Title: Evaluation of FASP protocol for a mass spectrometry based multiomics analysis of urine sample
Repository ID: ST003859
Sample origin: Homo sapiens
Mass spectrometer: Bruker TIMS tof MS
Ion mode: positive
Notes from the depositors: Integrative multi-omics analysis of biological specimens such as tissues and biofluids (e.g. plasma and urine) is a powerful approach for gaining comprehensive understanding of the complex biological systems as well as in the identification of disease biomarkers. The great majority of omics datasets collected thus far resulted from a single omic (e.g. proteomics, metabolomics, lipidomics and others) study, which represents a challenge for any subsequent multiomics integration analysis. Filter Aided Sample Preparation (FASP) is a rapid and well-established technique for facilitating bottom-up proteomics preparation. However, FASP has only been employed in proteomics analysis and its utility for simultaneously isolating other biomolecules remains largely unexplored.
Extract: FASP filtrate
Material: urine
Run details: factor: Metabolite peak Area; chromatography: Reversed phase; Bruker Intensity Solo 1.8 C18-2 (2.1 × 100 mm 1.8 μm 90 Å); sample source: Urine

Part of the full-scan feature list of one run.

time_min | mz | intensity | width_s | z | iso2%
2.15 | 320.093 | 2.4e3 | 6 | - | -
2.15 | 184.095 | 1.9e3 | 4 | - | -
2.15 | 282.590 | 1.8e3 | 3 | - | -
2.16 | 391.104 | 3.1e3 | 3 | - | -
2.16 | 247.162 | 2.5e3 | 5 | - | -
2.16 | 213.120 | 2.3e3 | 4 | - | -
2.16 | 219.095 | 2.1e3 | 5 | - | -
2.16 | 211.116 | 2.1e3 | 5 | - | -
2.16 | 370.068 | 1.9e3 | 6 | - | -
2.17 | 227.100 | 3.0e3 | 9 | - | -
2.17 | 226.067 | 2.5e3 | 10 | - | -
2.17 | 300.104 | 1.9e3 | 5 | - | -
2.17 | 160.059 | 1.9e3 | 5 | - | -
2.17 | 87.043 | 1.9e3 | 3 | - | -
2.17 | 308.123 | 1.8e3 | 5 | - | -
2.18 | 283.136 | 9.7e3 | 5 | 1 | -
2.18 | 248.146 | 8.7e3 | 6 | - | -
2.18 | 182.078 | 6.2e3 | 4 | 1 | -
2.18 | 364.112 | 4.3e3 | 6 | 1 | -
2.18 | 186.019 | 3.8e3 | 9 | - | -
2.18 | 233.146 | 2.0e3 | 6 | - | -
2.18 | 204.030 | 2.0e3 | 14 | - | -
2.18 | 248.110 | 1.9e3 | 5 | - | -
2.18 | 173.053 | 1.8e3 | 6 | - | -
2.18 | 241.078 | 1.8e3 | 6 | - | -
2.19 | 160.131 | 8.8e3 | 6 | 1 | -
2.19 | 228.095 | 6.2e3 | 6 | - | -
2.20 | 250.035 | 6.8e3 | 10 | - | -
2.20 | 69.007 | 5.0e3 | 9 | - | -
2.20 | 202.177 | 4.8e3 | 5 | - | -
2.20 | 505.085 | 4.4e3 | 8 | 1 | -
2.20 | 230.111 | 3.8e3 | 6 | - | -
2.20 | 129.016 | 2.8e3 | 13 | - | -
2.21 | 721.108 | 4.5e3 | 8 | - | -
2.21 | 147.027 | 2.4e3 | 13 | - | -
2.21 | 139.000 | 2.3e3 | 14 | - | -
2.21 | 256.089 | 2.2e3 | 8 | - | -
2.22 | 889.134 | 7.9e3 | 8 | 1 | 13
2.22 | 193.031 | 6.4e3 | 11 | - | -
2.22 | 865.136 | 5.3e3 | 8 | 1 | -
2.22 | 204.084 | 4.6e3 | 8 | - | -
2.22 | 141.039 | 4.0e3 | 9 | - | -
2.22 | 697.109 | 3.8e3 | 8 | - | -
2.22 | 211.062 | 3.1e3 | 8 | - | -
2.22 | 1045.161 | 2.6e3 | 6 | 2 | -
2.22 | 961.148 | 2.5e3 | 6 | 2 | -
2.22 | 1149.686 | 1.7e3 | 7 | 2 | -
2.22 | 1129.176 | 1.7e3 | 4 | 2 | -
2.23 | 186.074 | 4.7e3 | 8 | - | -
2.23 | 673.111 | 4.6e3 | 8 | 1 | -
2.23 | 152.007 | 3.9e3 | 8 | - | -
2.23 | 529.084 | 3.1e3 | 7 | 1 | -
2.23 | 1141.173 | 1.9e3 | 6 | 2 | -
2.23 | 217.115 | 1.7e3 | 11 | - | -
2.23 | 44.049 | 1.7e3 | 8 | - | -
2.23 | 53.013 | 4.7e3 | 8 | - | -
2.23 | 149.044 | 3.5e3 | 6 | - | -
2.23 | 877.135 | 3.5e3 | 6 | 2 | -
2.23 | 68.023 | 1.9e3 | 7 | - | -
2.23 | 1233.700 | 1.8e3 | 6 | 1 | -
2.24 | 1057.160 | 8.0e3 | 8 | 1 | 15
2.24 | 175.021 | 6.7e3 | 11 | 1 | -
2.24 | 259.162 | 4.0e3 | 6 | - | -
2.24 | 1225.186 | 3.2e3 | 6 | 1 | -
2.24 | 43.017 | 3.2e3 | 14 | - | -
2.24 | 169.049 | 2.9e3 | 7 | - | -
2.24 | 322.073 | 2.7e3 | 10 | - | -
2.24 | 411.145 | 2.5e3 | 7 | - | -
2.26 | 402.082 | 4.4e3 | 9 | - | -
2.26 | 408.045 | 1.9e3 | 12 | - | -
2.26 | 246.130 | 1.8e3 | 9 | - | -
2.27 | 196.069 | 7.2e3 | 8 | - | -
2.27 | 420.192 | 5.6e3 | 9 | - | -
2.27 | 1074.187 | 2.5e3 | 8 | 1 | -
2.28 | 329.068 | 7.6e3 | 6 | 1 | -
2.28 | 378.084 | 5.4e3 | 11 | - | -
2.28 | 114.053 | 3.6e3 | 10 | - | -
2.28 | 271.136 | 2.3e3 | 7 | - | -
2.28 | 714.136 | 2.2e3 | 8 | 1 | -
2.28 | 175.069 | 2.0e3 | 9 | - | -
2.29 | 407.037 | 5.0e3 | 11 | - | -
2.29 | 426.058 | 4.9e3 | 11 | - | -
2.30 | 274.088 | 2.8e3 | 12 | 1 | -
2.30 | 305.070 | 2.1e3 | 7 | - | -
2.30 | 364.058 | 1.9e3 | 13 | - | -
2.31 | 121.038 | 4.6e3 | 8 | - | -
2.31 | 311.105 | 1.8e3 | 3 | - | -
2.32 | 84.043 | 5.8e3 | 18 | - | -
2.32 | 213.120 | 4.2e3 | 9 | - | -
2.32 | 240.131 | 3.8e3 | 8 | - | -
2.32 | 291.078 | 3.7e3 | 7 | - | -
2.32 | 273.080 | 3.6e3 | 4 | - | -
2.32 | 387.193 | 1.8e3 | 7 | - | -
2.33 | 134.043 | 5.6e3 | 9 | - | -
2.33 | 245.073 | 5.0e3 | 12 | 1 | -
2.33 | 214.079 | 4.9e3 | 8 | 1 | -
2.33 | 238.069 | 2.3e3 | 15 | - | -
2.33 | 241.126 | 2.0e3 | 13 | - | -
2.34 | 409.014 | 1.9e3 | 10 | - | -
2.35 | 204.131 | 5.6e3 | 10 | 1 | -
